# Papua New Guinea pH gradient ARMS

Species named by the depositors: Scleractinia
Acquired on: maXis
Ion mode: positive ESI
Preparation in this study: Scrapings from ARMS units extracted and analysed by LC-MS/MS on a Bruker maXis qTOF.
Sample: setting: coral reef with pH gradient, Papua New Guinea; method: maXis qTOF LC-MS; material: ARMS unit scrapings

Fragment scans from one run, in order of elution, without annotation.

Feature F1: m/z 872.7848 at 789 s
90.979 6
158.964 26
192.999 4
197.974 5
201.033 5
208.149 5
226.953 100
227.957 8
252.145 5
294.936 15
310.923 6
362.929 33
381.290 6
430.916 39
432.030 6
498.900 22
499.933 7
503.238 5
540.894 6
566.892 26
566.947 5
567.903 4
608.889 4
616.574 7
634.873 11
635.866 6
669.163 5
702.868 31
732.980 4
744.862 7
748.123 4
770.869 8
771.856 5
772.907 7
824.705 7
838.848 9

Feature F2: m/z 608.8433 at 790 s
69.885 4
90.975 3
106.951 4
158.967 6
159.961 4
174.940 4
197.974 4
200.953 100
201.955 7
202.953 4
203.953 5
226.953 38
227.961 5
228.947 4
228.968 3
242.926 10
249.159 3
268.943 4
294.934 8
306.892 4
310.904 6
335.193 4
336.929 22
337.934 6
338.936 4
362.931 8
378.906 7
381.302 3
404.926 4
430.908 11
446.899 4
447.913 4
465.258 4
506.866 4
515.315 4
607.246 4

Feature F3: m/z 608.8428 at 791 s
106.951 9
138.927 5
158.967 16
174.932 4
174.940 3
174.948 5
200.954 100
201.952 4
226.952 32
240.903 5
242.925 21
243.940 4
246.958 6
259.040 3
265.964 9
294.939 7
306.890 5
308.896 3
321.165 5
336.928 28
338.934 4
362.924 12
378.918 11
380.928 3
402.719 5
430.925 8
434.897 4
446.900 4
476.859 5
510.888 4
542.884 4
570.925 4
573.324 4
586.653 5
605.376 3
606.529 3

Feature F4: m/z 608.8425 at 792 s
106.965 4
158.983 12
174.955 4
189.004 4
200.766 3
200.974 100
201.976 3
226.823 3
226.977 32
227.975 3
228.980 3
242.953 7
253.175 3
268.975 4
288.948 4
294.971 4
310.962 4
321.128 3
336.967 17
351.226 3
356.276 3
356.952 4
360.935 5
362.960 6
366.369 3
372.947 3
379.258 3
430.946 3
430.992 3
446.933 3
465.282 4
470.875 4
538.874 3
539.382 3
587.391 3
607.305 3

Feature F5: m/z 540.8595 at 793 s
132.978 6
135.019 5
158.984 16
198.949 6
200.974 100
201.978 7
202.125 4
203.137 5
213.256 4
220.958 5
226.978 35
227.978 8
236.966 7
242.962 6
244.952 4
246.937 7
266.953 7
288.951 7
289.950 5
304.939 5
305.262 9
306.919 5
308.922 5
309.950 6
310.956 4
330.957 9
334.937 7
335.243 4
336.912 6
336.965 6
346.906 6
356.956 6
400.254 5
425.281 5
475.386 6
493.265 5

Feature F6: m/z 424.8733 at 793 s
90.986 13
153.165 10
158.979 17
188.993 8
200.975 9
210.949 10
216.922 4
216.962 14
216.993 10
219.194 5
220.900 7
220.958 100
221.223 3
221.809 4
221.963 5
222.961 8
226.972 11
227.936 5
238.962 8
269.920 11
282.937 7
288.957 24
289.056 4
290.011 4
321.207 6

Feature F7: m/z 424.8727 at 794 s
90.989 13
158.983 10
175.927 9
194.949 12
200.970 14
210.932 13
220.812 11
220.892 8
220.960 100
221.939 10
222.955 11
223.113 15
225.112 12
226.973 13
238.969 14
240.084 8
240.932 12
288.951 31
289.967 8
290.954 13
300.952 5
315.175 14
322.210 11
351.865 6
353.225 8
364.251 11
391.227 4

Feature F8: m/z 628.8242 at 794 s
158.981 11
200.977 9
208.798 3
218.947 3
220.960 18
226.977 25
242.955 6
265.982 3
288.953 100
289.956 10
290.960 7
307.886 4
330.946 3
336.962 3
350.931 3
356.946 10
358.919 3
398.944 4
408.910 3
408.978 3
418.925 4
420.958 3
422.888 3
422.920 4
424.947 9
426.949 4
434.952 3
442.916 3
492.188 3
547.875 4
557.993 4
570.374 4
585.464 4
593.325 3
618.911 3
625.713 3

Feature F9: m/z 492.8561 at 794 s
90.988 12
152.966 7
158.980 12
189.801 7
194.961 5
199.972 7
200.973 8
200.998 4
216.943 7
220.959 100
221.961 7
226.975 18
236.915 6
238.970 5
262.949 6
278.938 5
288.956 67
289.932 11
290.934 4
290.958 6
292.944 5
298.922 6
300.955 5
304.293 7
350.931 11
352.932 8
356.942 6
368.938 5
372.932 5
381.055 6
395.170 5
402.927 4
418.927 5
434.263 5
434.417 8
491.352 5

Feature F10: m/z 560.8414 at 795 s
158.983 13
174.960 4
200.974 4
217.946 6
220.959 70
221.967 5
222.946 5
226.979 29
242.976 4
243.973 4
246.979 5
248.049 4
262.945 4
271.929 5
272.983 4
282.924 6
288.953 100
289.219 4
289.952 5
290.952 6
292.946 7
294.981 5
300.941 5
310.971 5
350.941 8
351.932 5
353.929 5
356.951 12
372.939 5
385.919 6
386.952 6
434.902 5
504.892 5
525.883 5
529.963 5
558.369 5

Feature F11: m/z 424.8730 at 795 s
90.977 13
152.958 11
158.928 13
158.964 13
170.954 15
173.071 15
175.936 18
182.899 12
192.018 5
205.078 11
214.922 21
220.934 100
222.923 16
225.914 9
226.948 12
237.829 6
238.938 6
252.913 12
260.900 14
262.926 12
263.323 11
268.962 14
271.891 10
288.916 38
292.907 8
295.190 13
310.858 12
313.207 12
326.860 16
414.804 17

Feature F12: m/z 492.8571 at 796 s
90.980 8
127.041 5
152.958 5
158.964 13
200.950 5
220.934 100
221.933 10
222.926 6
223.177 4
224.940 5
226.950 14
232.932 6
238.948 11
262.919 10
277.930 6
286.910 6
288.920 33
289.918 5
290.928 5
318.878 5
319.682 7
328.860 6
329.940 5
336.990 6
350.890 18
356.860 5
356.902 5
360.894 5
362.893 5
390.337 7
398.845 5
414.861 4
428.819 6
430.853 5
444.845 6
473.270 7
